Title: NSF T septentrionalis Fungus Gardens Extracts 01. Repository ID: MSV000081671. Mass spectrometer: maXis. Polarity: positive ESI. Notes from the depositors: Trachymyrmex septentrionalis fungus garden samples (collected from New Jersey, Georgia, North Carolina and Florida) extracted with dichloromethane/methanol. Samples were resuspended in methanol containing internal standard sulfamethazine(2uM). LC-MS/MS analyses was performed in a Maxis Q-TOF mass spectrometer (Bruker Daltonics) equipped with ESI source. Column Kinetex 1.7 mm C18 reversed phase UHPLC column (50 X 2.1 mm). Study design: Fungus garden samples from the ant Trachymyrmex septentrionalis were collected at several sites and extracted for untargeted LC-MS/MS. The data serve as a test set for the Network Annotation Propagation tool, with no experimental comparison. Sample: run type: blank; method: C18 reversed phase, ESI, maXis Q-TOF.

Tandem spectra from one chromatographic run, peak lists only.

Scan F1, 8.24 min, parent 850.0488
Tall (above 30% of base peak) | 807.9998 575.4994
Medium (5-30%) | 809.0116 576.5012 577.5074 736.6030 239.2341 790.7266 550.5084 502.3239 835.6549 356.1039 501.0051 790.5275 261.0377
Short (below 5%) | 337.2681 281.0009 286.0075 607.4571 653.3678 710.4630 389.2136 649.3312 317.9387 283.0142 236.1559 575.5710 655.9729 753.4936 707.5130 732.6031 595.4696 769.4177 778.5142 589.5161 553.3331

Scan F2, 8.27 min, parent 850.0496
Tall (above 30% of base peak) | 807.9976 575.5038
Medium (5-30%) | 576.5128 808.9949 577.5114
Short (below 5%) | 736.6282 327.2814 589.5167 315.7491 732.5743 581.3708 599.4962 676.9702 285.0306 307.1059 355.2029 656.3314 602.4847 810.0081 239.2342 337.2872 737.6235 235.1237 408.1927 276.0610 310.2021 184.0678 245.2206 313.2770 648.4420 808.1489 817.2476 676.0051 187.1505 502.3284 697.2021

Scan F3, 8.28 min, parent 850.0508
Tall (above 30% of base peak) | 808.0004 575.5011
Medium (5-30%) | 576.5033 809.0000
Short (below 5%) | 601.5153 502.3308 277.9651 251.0417 278.0828 250.0714 595.4648 736.6146 448.1259 573.4968 226.2248 233.1780 810.0026 543.1849 753.9410 805.5247 808.2639 643.4881 447.2249 426.2459 720.5237 596.4980 721.4582 737.6151 529.2214 675.9734 803.3132 595.3655 847.6074 240.2354 433.3962 733.4028

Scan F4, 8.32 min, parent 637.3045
Tall (above 30% of base peak) | 581.2402 525.1827 526.1866 582.2397
Medium (5-30%) | 393.0847 295.2444 327.1567 635.1330 177.0824 616.4163 311.1260 239.0473 637.3107 554.2709 634.1501 469.1016 635.5529 578.4220 301.1766 525.7709 167.0853 469.1508 539.2018 581.5309 561.0200 298.2748 413.0630 635.3665 421.9772 443.2498 487.2858
Short (below 5%) | 612.1420

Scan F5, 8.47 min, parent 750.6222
Tall (above 30% of base peak) | 750.6241
Medium (5-30%) | 488.3926 667.4905 747.5967 184.0729 498.3808 748.5956 575.5208 748.6442 736.5998 480.3641
Short (below 5%) | 489.3921 175.1566 265.0960 225.0435 486.3757 734.5935 329.2538 339.2825 583.3390 654.4388 502.4071 191.1762 499.3817 562.5023 578.5089 746.7512 711.9926 577.5264 605.5492 671.8621 576.5032 265.2645 564.5146 432.2308 455.4293

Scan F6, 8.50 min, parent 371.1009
Tall (above 30% of base peak) | 285.0096 266.9979 299.0609
Medium (5-30%) | 268.9782 281.0507 303.0204 286.0126 268.0001 287.0045 282.0546 283.0314 269.9780 300.0593 225.0389 301.0660
Short (below 5%) | 368.4265 304.0160 265.0221 250.9643 284.0264 227.0213 270.9715 288.0067 355.0715 243.0283 266.0171 250.9926 240.9447 214.9896 251.9664 305.0139 207.0313 302.0653 178.9737 299.1164 223.0630

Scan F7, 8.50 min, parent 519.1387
Tall (above 30% of base peak) | 299.0612
Medium (5-30%) | 344.9740 281.0509 300.0625 225.0424 283.0326 282.0435 266.9978 239.0957 359.0268 326.9665 517.4536 301.0570 302.0507 285.0102 345.9761
Short (below 5%) | 341.0124 227.0188 338.2104 240.1136 245.1673 209.1257 343.9975 265.0142 343.0050 398.9958 248.9877 284.0262 235.1458 415.0332 402.1158 283.0711 360.0280 182.0809 227.0378 382.9641

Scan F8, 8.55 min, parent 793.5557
Tall (above 30% of base peak) | 184.0733 782.5765 745.4727
Medium (5-30%) | 783.5676 621.4807 622.4923 600.4977 746.4871 790.6412 721.4818 705.5426 185.0775 467.3897 736.6148 784.5878 547.3091 747.4670 502.3256 570.3028 787.5985 369.0762 599.5078 737.5881 341.3077 601.5343 502.2806 789.6622 671.0903 791.6550 375.3082
Short (below 5%) | 197.0670 761.2299 735.4404 763.6127 789.6156 603.5125

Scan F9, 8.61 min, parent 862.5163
Tall (above 30% of base peak) | 804.5526 283.0174 805.5529 262.0482 621.4858 745.4712
Medium (5-30%) | 746.4781 284.0270 622.4820 747.4808 285.0238 626.4324 698.0069 859.5154 602.5221 177.0009 184.0764 597.4841 844.6841 502.3273 860.1747 263.0539 508.7361 474.1749 368.2482 500.9219 503.3388 599.5206 320.2633 536.4899 292.0922 635.2580 795.4818 317.0678 575.5004 806.5751

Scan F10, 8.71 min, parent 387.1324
Tall (above 30% of base peak) | 299.0603 300.0602 281.0524
Medium (5-30%) | 283.0287 282.0528 284.0342 301.0571 265.0188 266.0149 319.0739 266.9997 248.9920
Short (below 5%) | 281.1679 225.0446 285.0266 354.2398 223.0296 228.9446 233.9630 265.1600 269.0006 271.9813 226.0427 385.3273 302.9744 268.0211 302.0637 230.0726 282.7808 264.9634 279.0757 304.9564 282.9949

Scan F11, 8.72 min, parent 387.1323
Tall (above 30% of base peak) | 299.0617 281.0532
Medium (5-30%) | 283.0302 300.0617 265.0193 225.0400 284.0299 282.0511 301.0560 266.0189 267.0102 317.0863
Short (below 5%) | 240.1027 281.2409 226.0449 293.9730 199.1503 296.3261 213.9370 269.9755 281.1214 285.0182 302.0598 207.1695 232.9935 268.9751 323.0867 306.9894 294.0996 251.0014

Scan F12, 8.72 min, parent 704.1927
Tall (above 30% of base peak) | 355.0686 299.0608 223.0638 429.0844 356.0700
Medium (5-30%) | 225.0429 359.0258 300.0636 357.0629 472.3593 285.0119 430.0904 281.0486 446.3427 360.0284 341.0136 224.0637 374.0828 373.0833 268.9767 297.0739 301.0604 361.0290 452.3391 236.1589 561.4850 266.9983 226.0481 358.0668
Short (below 5%) | 444.3320 454.3524 302.0587 470.3530 228.0252 184.0732 209.0107

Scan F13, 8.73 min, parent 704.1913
Tall (above 30% of base peak) | 355.0682 299.0613 223.0647 429.0898
Medium (5-30%) | 359.0270 225.0436 285.0054 356.0723 357.0697 430.0928 300.0654 281.0498 360.0316 341.0186 301.0582 224.0611 236.1468 446.3460 373.0825 361.0295 266.9992 472.3596 563.4977 283.0427 496.3641
Short (below 5%) | 498.3839 470.3537 226.0458 474.3767 431.0789 371.0993 342.0168 297.0861 339.0344 268.9763 561.4835

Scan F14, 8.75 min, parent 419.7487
Tall (above 30% of base peak) | 201.0238 189.0148 337.2026 249.1129 361.3059 165.0235 334.1834 170.9917 417.2396 199.0289 215.0376 283.2574 284.0291 293.0056 257.9962 307.2678 181.0502 281.1028 336.1970 336.1544 185.0173 226.0431 240.0983 350.1704
Medium (5-30%) | 334.1550 221.0452

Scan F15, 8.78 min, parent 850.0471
Tall (above 30% of base peak) | 575.5010 807.9996
Medium (5-30%) | 576.5076 809.0053 675.9712 577.5065 719.4614 791.4459 337.2827 736.5915 586.7675 246.0815 369.2411 667.6366 732.5681
Short (below 5%) | 612.4139 847.6250 575.6642 711.5723 278.2242 696.9844 486.4587 690.4690 365.3176 850.0419 303.1383 737.6059 330.9716 355.1825 498.3841 589.5223 339.2867 733.5836 211.1374 239.2463 491.3421

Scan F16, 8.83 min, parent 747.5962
Tall (above 30% of base peak) | 184.0732 747.5950 603.5305 488.3960 498.3707 602.5161 575.5074 604.5316 484.3625 561.4848
Medium (5-30%) | 744.5696 563.5094 499.3890 480.3692 486.3766 745.5726 266.2574 496.3767 577.5071 605.5432 470.3793 185.0741 601.5168 576.5029 236.1534 743.5743 466.3431 264.2442 263.2354 564.5089 247.2305 353.2906 286.0073 311.2650 217.0562 301.0526

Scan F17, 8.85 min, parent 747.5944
Tall (above 30% of base peak) | 184.0720 747.6028 603.5214 602.5237 484.3633 498.3767
Medium (5-30%) | 575.5032 488.3965 604.5291 576.5067 185.0760 563.5026 561.4946 485.3647 745.5886 263.2394 744.5804 489.3916 499.3841 339.2897 601.5170 236.1497 487.3717 480.3748 340.2906 352.2831 500.3870 577.5026 605.5426 193.1202 470.3818 309.3032 486.3948 745.5197 247.2413 502.4132

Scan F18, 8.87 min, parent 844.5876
Tall (above 30% of base peak) | 246.0882
Medium (5-30%) | 844.5844 575.4974 841.5976 502.3367 842.6501 247.0953 283.0113
Short (below 5%) | 625.0421 840.5261 808.0234 267.0577 433.2428 599.5086 461.3133 275.1255 267.0873 760.1443 836.3950 785.5743 500.3150 466.4146 248.0982 493.3396 667.6265 227.2322 251.0778 583.3719 842.7637 736.6029 324.2265 351.9846 207.1693 787.4857 671.4713 636.4109

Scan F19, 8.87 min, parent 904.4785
Tall (above 30% of base peak) | 305.9794 904.4857
Medium (5-30%) | 575.4943 623.2930 577.5122 901.5495 319.2660 504.3552 902.7139 302.1165 685.4449 502.3473 900.8194 593.2471 603.5389 441.3074 474.3720 512.7174 461.1973 673.5327 747.5782 836.3644 264.2454 804.5497 539.5253 549.1508 785.3911 605.5671 805.5614 865.6553 288.9855 417.2012 765.5336 677.7314 735.2786 480.4282

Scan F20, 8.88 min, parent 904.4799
Tall (above 30% of base peak) | 305.9792
Medium (5-30%) | 904.4731 603.5367 576.5047 575.5001 306.9779 804.5438 502.3222 184.0753 307.1006 307.9904 332.1250 605.5432 760.4567 399.9209 598.4039 697.5258 190.1436 762.4886 317.1242 738.4945 886.4633 313.2801 517.2057 531.2269 774.6098 296.1539 763.5955 557.1575 619.4640 808.5721 395.1677 575.2824 381.2488 323.2044 410.1215

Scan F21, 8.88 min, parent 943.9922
Tall (above 30% of base peak) | 943.9838 804.5536 324.9997 805.5571 682.6302
Medium (5-30%) | 941.6658 924.4702 683.6255 300.2797 601.5115 841.5921 749.3382 374.2901 298.2670 467.3810 337.2781 408.1660 660.3449 776.5294 630.4973 913.0554 549.5424 778.5610 802.3960 941.8158 560.2270 806.5524 801.3917 664.6119 902.5962 925.6260 537.4916 611.3653 922.5764 926.5562 576.4863

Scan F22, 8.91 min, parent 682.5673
Tall (above 30% of base peak) | 682.5597 446.3440 472.3609
Medium (5-30%) | 236.1583 275.1710 183.1382 680.5073 321.2910 679.4769 360.0320 349.2799 225.2186 441.2645 398.3471 423.3271 561.5039 373.0626 228.2734 440.3295 556.9054 680.4267 583.3903 186.1008 343.0166 384.2143 555.5203 679.4276 316.2727 505.1256 273.2540 369.3049 312.2468 562.4857 645.3766 495.2704 651.5361

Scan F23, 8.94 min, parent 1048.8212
Tall (above 30% of base peak) | 309.2787
Medium (5-30%) | 1044.7169 258.1481 310.2919 305.9859 650.4357 737.6046 332.2449 505.2874 602.5161 489.3788 664.7897 805.5667 695.4033 736.6215 443.1200 184.0749 1045.7589 634.3970 783.5714 792.3864 993.5686 452.2423 532.1227 526.2517 805.5256 271.1313 1044.6355 290.2142 312.2918 344.1522 734.5973 769.4348 475.2064 368.2536 436.3843

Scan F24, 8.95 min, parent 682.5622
Tall (above 30% of base peak) | 682.5572 446.3437
Medium (5-30%) | 447.3630 428.3312 470.9144 573.5452 235.2288 275.1643 184.0738 444.1984 517.3033 289.1275 265.1600 263.2362 400.2360 472.3750 210.1215 299.2772 230.0688 345.2781 346.2800 367.1004 372.1436 421.2021 408.2321 473.3673 637.2829 648.5424 313.2746 398.3341 597.9642 613.2692 399.3497 368.2971 502.4213 502.3270

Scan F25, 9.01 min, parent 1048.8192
Tall (above 30% of base peak) | 309.2761 310.2878
Medium (5-30%) | 804.5760 356.3364 1045.7516 243.1493 239.2348 454.2619 372.2495 543.5095 199.1752 657.5227 182.1160 702.3846 575.5048 736.6261 221.2232 805.5920 1003.0842 291.2660 580.2644 521.3722 551.2019 756.5491 308.2772 730.2374 502.3286 523.3512 667.3694 957.6179 540.3163 703.2844 563.5130 1027.6442 409.2903 525.3461

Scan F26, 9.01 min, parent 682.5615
Tall (above 30% of base peak) | 682.5639
Medium (5-30%) | 455.3587 173.1332 274.2592 472.3601 643.4094 280.2575 236.1465 275.1580 679.9611 313.2094 296.2506 265.2653 521.5144 399.1721 498.2671 635.5180 399.3431 398.3447 240.2402 467.3262 563.5192 355.0611 428.3483 446.3522 679.5144 287.1462 400.3123 331.1982 364.3525 409.2303 244.0998 474.3738 365.1276 561.4794 222.1796

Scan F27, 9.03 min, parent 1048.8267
Tall (above 30% of base peak) | 309.2776
Medium (5-30%) | 310.2824 1048.8171 575.4928 735.5959 1044.8545 1046.7574 387.0469 353.3131 804.5397 1046.8810 696.1605 404.9258 352.2179 842.6547 806.5888 1045.7729 1046.6969 1045.6106 464.0725 471.2834
Short (below 5%) | 712.3898 521.3846 478.2832 731.1211 479.4758 717.3146 249.0564 638.3537 1024.2814 448.1579 559.2434 737.6362 866.5305 905.6390 613.4955

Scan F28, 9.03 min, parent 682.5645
Tall (above 30% of base peak) | 682.5594 446.3516
Medium (5-30%) | 472.3659 204.1754 428.3430 538.4846 680.6186 351.3000 381.7329 237.2207 275.1592 429.0639 405.2787 433.2972 547.3481 227.0309 264.2352 562.4841 298.2793 337.1699 553.4953 282.2683 495.2647 236.1445 292.2977 441.9700 665.5050 621.2778 239.1749 454.3563 680.6845 387.2251 597.9515 679.5392 276.1577 600.3734

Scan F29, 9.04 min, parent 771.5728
Tall (above 30% of base peak) | 184.0723
Medium (5-30%) | 185.0766 767.6472 575.5078
Short (below 5%) | 207.9955 768.5869 768.6542 542.4062 735.5992 474.3933 686.5480 681.5011 500.3134 736.6243 602.5161 181.0996 452.3336 612.4647 630.5473 753.5756 589.5391 710.5002 271.9826 229.1582 501.4137 615.4827 553.4074 309.2886 597.4868 633.7989 769.5940 218.0331 585.4717 750.6212 508.3547 687.5606

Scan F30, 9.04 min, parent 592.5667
Tall (above 30% of base peak) | 364.3571
Medium (5-30%) | 365.3530 573.8737 380.3972 181.1896 310.3074 308.2950 311.3268 311.2964 362.3506 425.3887 384.2623 590.3918 247.2403 312.2430 407.3643 532.9356 510.2815
Short (below 5%) | 494.4899 365.6519
